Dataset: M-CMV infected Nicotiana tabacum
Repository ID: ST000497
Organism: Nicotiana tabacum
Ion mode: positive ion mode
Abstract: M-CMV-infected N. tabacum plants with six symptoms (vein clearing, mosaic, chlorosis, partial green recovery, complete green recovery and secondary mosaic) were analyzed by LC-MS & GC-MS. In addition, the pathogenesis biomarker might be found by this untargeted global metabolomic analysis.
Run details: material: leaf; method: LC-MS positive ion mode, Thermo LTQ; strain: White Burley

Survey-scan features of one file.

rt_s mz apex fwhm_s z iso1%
304 878.6 5.0e4 2 - -
304 879.8 4.6e4 6 - -
304 437.5 3.3e4 2 - -
304 862.9 2.6e4 4 1 64
304 834.8 2.4e4 5 - -
304 440.4 1.9e4 8 - -
304 611.1 1.8e4 3 - -
304 92.3 1.8e4 5 - -
304 844.7 7.6e4 2 - -
304 990.9 7.2e4 2 1 63
304 643.5 5.1e4 2 - -
304 792.8 4.6e4 2 - -
304 432.1 4.3e4 2 - -
304 868.7 3.1e4 3 - -
304 293.3 3.0e4 3 - -
304 396.5 3.0e4 3 - -
304 638.4 2.8e4 4 - -
304 294.6 2.3e4 2 - -
304 854.6 2.2e4 3 - -
304 835.9 2.2e4 3 - -
304 484.5 2.1e4 10 - -
304 804.9 1.9e4 4 - -
304 444.5 1.8e4 4 - -
304 963.8 1.7e4 8 - -
304 302.4 8.7e4 2 - -
304 257.3 5.1e4 2 - -
304 906.2 3.2e4 2 - -
304 639.6 3.0e4 3 - -
304 820.7 2.5e4 6 - -
304 876.7 2.4e4 7 - -
304 897.9 2.3e4 5 - -
304 789.8 2.3e4 6 - -
304 929.7 2.1e4 10 - -
304 635.5 2.0e4 4 - -
304 892.0 2.0e4 4 - -
304 661.5 1.9e4 6 - -
304 978.7 1.8e4 4 - -
304 445.5 1.8e4 2 - -
304 788.7 1.8e4 6 - -
304 925.0 1.8e4 2 - -
304 797.7 1.7e4 6 - -
304 921.9 1.6e4 10 - -
305 312.1 6.8e4 2 - -
305 840.7 6.5e4 3 - -
305 297.3 3.8e4 2 - -
305 598.2 3.2e4 4 - -
305 230.1 2.9e4 2 - -
305 999.7 2.9e4 2 - -
305 964.8 2.4e4 2 - -
305 397.3 2.2e4 4 - -
305 794.9 1.9e4 2 - -
305 892.7 1.9e4 5 - -
305 765.8 1.9e4 3 - -
305 231.4 1.8e4 2 - -
305 700.3 1.7e4 7 - -
305 626.3 7.8e4 2 1 33
305 841.5 7.3e4 2 1 37
305 551.5 7.1e4 2 1 42
305 659.3 4.8e4 2 1 50
305 710.7 3.0e4 4 - -
305 603.5 2.5e4 3 - -
305 687.6 2.2e4 5 - -
305 870.8 2.2e4 6 - -
305 795.9 2.0e4 3 - -
305 769.0 1.9e4 3 - -
305 888.8 1.8e4 3 1 88
306 659.6 5.1e4 3 1 47
306 986.7 4.5e4 2 1 80
306 292.4 4.4e4 2 - -
306 371.4 4.0e4 2 - -
306 945.6 4.0e4 4 1 60
306 912.8 3.7e4 4 - -
306 953.9 3.6e4 3 - -
306 903.8 3.6e4 3 - -
306 880.8 3.4e4 8 - -
306 911.8 3.1e4 2 - -
306 877.7 3.0e4 4 1 81
306 957.8 2.8e4 5 1 92
306 583.5 2.7e4 4 - -
306 690.6 2.7e4 2 - -
306 908.9 2.6e4 9 - -
306 882.8 2.4e4 4 1 68
306 906.8 2.3e4 5 - -
306 940.0 2.2e4 3 1 84
306 414.5 2.0e4 2 - -
306 853.8 2.0e4 4 - -
306 503.3 1.9e4 5 - -
306 851.9 1.7e4 11 - -
306 807.7 1.6e4 9 - -
306 749.6 1.6e4 4 - -
306 359.4 6.6e4 2 - -
306 381.4 5.2e4 2 1 27
306 501.8 2.2e4 5 - -
306 729.6 2.1e4 3 - -
306 878.0 1.9e4 5 - -
306 952.4 1.8e4 5 - -
306 982.7 1.7e4 4 - -
306 864.8 1.7e4 3 - -
306 320.2 3.9e4 2 - -
306 959.7 3.4e4 4 - -
